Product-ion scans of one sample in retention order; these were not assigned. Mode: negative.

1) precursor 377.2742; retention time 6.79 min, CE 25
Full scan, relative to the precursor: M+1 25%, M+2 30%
LARGE [> 50 %] at m/z 104.953.
MEDIUM [10–50 %] at m/z 89.977	104.067	158.124	237.947	240.965	266.705	347.270.

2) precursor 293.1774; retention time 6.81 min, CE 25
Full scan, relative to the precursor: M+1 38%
LARGE [> 50 %] at m/z 89.023	157.012	221.155	236.106	293.180.
MEDIUM [10–50 %] at m/z 84.102	110.105	112.984	126.034	156.895	156.999	158.981	166.925	174.957	215.941	224.938	239.034	250.920.

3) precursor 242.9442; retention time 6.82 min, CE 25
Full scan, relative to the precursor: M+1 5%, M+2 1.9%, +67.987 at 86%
LARGE [> 50 %] at m/z 174.956.
MEDIUM [10–50 %] at m/z 146.961.

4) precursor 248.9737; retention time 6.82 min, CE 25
LARGE [> 50 %] at m/z 112.985	248.974.
MEDIUM [10–50 %] at m/z 180.912.
SMALL [≤ 10 %] at m/z 180.924	180.973.

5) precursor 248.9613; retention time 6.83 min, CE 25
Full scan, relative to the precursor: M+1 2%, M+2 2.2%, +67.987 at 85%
LARGE [> 50 %] at m/z 112.985.
SMALL [≤ 10 %] at m/z 180.912	180.923	180.973.

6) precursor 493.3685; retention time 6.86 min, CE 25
LARGE [> 50 %] at m/z 493.368.
MEDIUM [10–50 %] at m/z 174.956	215.909	288.939	447.245	465.248.
SMALL [≤ 10 %] at m/z 186.115.

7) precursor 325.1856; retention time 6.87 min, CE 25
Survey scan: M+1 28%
LARGE [> 50 %] at m/z 325.184.
MEDIUM [10–50 %] at m/z 189.008	214.135.
SMALL [≤ 10 %] at m/z 112.119	120.157	126.904	144.905	146.962	174.956	188.949	279.858	322.905.

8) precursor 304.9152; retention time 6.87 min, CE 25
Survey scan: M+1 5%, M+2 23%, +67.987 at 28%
LARGE [> 50 %] at m/z 174.956.
MEDIUM [10–50 %] at m/z 146.961.
SMALL [≤ 10 %] at m/z 304.915.

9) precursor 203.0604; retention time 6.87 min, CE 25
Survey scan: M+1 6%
LARGE [> 50 %] at m/z 161.013.
MEDIUM [10–50 %] at m/z 203.060.
SMALL [≤ 10 %] at m/z 114.938	115.920	118.965	156.999	158.997	201.045.

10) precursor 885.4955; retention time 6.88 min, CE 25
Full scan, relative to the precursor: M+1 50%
LARGE [> 50 %] at m/z 279.236.
MEDIUM [10–50 %] at m/z 97.135	143.964	206.080	322.763	327.234	817.499.

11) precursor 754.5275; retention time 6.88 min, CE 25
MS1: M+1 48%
LARGE [> 50 %] at m/z 227.202	255.233	278.916	694.504.
MEDIUM [10–50 %] at m/z 346.906	347.655	414.893.

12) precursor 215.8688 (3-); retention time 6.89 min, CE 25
LARGE [> 50 %] at m/z 125.873	157.863.
SMALL [≤ 10 %] at m/z 75.345	79.413	84.793	88.262	112.292.

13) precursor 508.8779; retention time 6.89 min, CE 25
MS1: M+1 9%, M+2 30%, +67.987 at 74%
LARGE [> 50 %] at m/z 304.915.
MEDIUM [10–50 %] at m/z 174.956.
SMALL [≤ 10 %] at m/z 90.901	180.997	274.747	301.903	304.876	304.955	311.158.

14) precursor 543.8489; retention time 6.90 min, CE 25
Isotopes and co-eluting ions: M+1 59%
LARGE [> 50 %] at m/z 174.956.
MEDIUM [10–50 %] at m/z 115.195	212.221	271.898.

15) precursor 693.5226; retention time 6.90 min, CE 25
LARGE [> 50 %] at m/z 213.830	633.502.
MEDIUM [10–50 %] at m/z 110.923	112.985	168.043	240.249	251.770	279.080	490.227.

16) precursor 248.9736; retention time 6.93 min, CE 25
LARGE [> 50 %] at m/z 112.985	248.974.
SMALL [≤ 10 %] at m/z 180.912	180.924	180.972.

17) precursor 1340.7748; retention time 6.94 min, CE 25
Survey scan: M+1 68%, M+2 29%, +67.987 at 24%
LARGE [> 50 %] at m/z 87.008	290.089.
MEDIUM [10–50 %] at m/z 113.024	1049.677	1340.755.
SMALL [≤ 10 %] at m/z 83.997	89.024	101.024	475.251	902.103.

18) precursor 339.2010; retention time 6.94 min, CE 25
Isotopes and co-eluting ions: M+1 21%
LARGE [> 50 %] at m/z 339.201.
MEDIUM [10–50 %] at m/z 213.761.
SMALL [≤ 10 %] at m/z 93.076	112.985	118.856	128.085	134.976	138.035	151.172	186.930	202.965	270.891	292.914.

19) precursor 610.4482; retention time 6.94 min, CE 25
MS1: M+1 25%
LARGE [> 50 %] at m/z 550.431.
MEDIUM [10–50 %] at m/z 141.971	338.880	406.871	424.749	426.059.

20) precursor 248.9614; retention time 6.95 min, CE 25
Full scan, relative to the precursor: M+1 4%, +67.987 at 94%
LARGE [> 50 %] at m/z 112.985.
SMALL [≤ 10 %] at m/z 180.912	180.924	180.972.

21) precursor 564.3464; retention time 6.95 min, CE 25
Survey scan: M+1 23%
LARGE [> 50 %] at m/z 564.346.
SMALL [≤ 10 %] at m/z 82.969	97.069	112.985	120.863.

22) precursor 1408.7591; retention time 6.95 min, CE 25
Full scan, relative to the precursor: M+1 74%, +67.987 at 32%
LARGE [> 50 %] at m/z 104.862	285.256	290.088	1156.928	1210.921	1227.320.

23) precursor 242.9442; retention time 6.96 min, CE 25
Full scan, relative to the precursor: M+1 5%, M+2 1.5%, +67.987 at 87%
LARGE [> 50 %] at m/z 174.956.
MEDIUM [10–50 %] at m/z 146.961.

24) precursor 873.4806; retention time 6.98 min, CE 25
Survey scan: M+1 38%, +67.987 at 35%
LARGE [> 50 %] at m/z 805.487.
MEDIUM [10–50 %] at m/z 112.985	140.034	267.234.

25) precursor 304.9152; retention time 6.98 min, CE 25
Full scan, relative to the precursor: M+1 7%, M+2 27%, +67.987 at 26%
LARGE [> 50 %] at m/z 174.956.
MEDIUM [10–50 %] at m/z 146.961.
SMALL [≤ 10 %] at m/z 304.915.

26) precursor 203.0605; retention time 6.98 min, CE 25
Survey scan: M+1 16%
LARGE [> 50 %] at m/z 161.013.
MEDIUM [10–50 %] at m/z 203.061.
SMALL [≤ 10 %] at m/z 114.938	118.965	156.999	158.998	175.066.

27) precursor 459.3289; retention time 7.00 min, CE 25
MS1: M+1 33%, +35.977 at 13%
LARGE [> 50 %] at m/z 459.329.
SMALL [≤ 10 %] at m/z 102.956	174.956	212.238	213.840	213.864	254.917	322.903	414.041	441.049	441.850.

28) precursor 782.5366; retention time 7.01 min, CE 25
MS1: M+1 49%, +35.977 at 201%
LARGE [> 50 %] at m/z 303.233.
MEDIUM [10–50 %] at m/z 112.985	174.959	217.950	274.937	299.260	642.054	723.473.

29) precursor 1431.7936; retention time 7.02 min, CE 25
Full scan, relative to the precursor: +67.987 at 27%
LARGE [> 50 %] at m/z 90.288	92.837	114.389	144.781	215.904	276.634	393.052	672.293.

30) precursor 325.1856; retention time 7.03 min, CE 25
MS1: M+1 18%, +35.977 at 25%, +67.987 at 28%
LARGE [> 50 %] at m/z 325.184.
MEDIUM [10–50 %] at m/z 189.008.
SMALL [≤ 10 %] at m/z 104.953	126.905	146.961	174.956	210.949	212.754	279.858.

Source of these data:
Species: Homo sapiens
Mass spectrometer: ABI Sciex 6600 TripleTOF
Genotype: circLARP2 knockout
Strain: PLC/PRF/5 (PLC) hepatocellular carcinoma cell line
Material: Cultured cells
Sample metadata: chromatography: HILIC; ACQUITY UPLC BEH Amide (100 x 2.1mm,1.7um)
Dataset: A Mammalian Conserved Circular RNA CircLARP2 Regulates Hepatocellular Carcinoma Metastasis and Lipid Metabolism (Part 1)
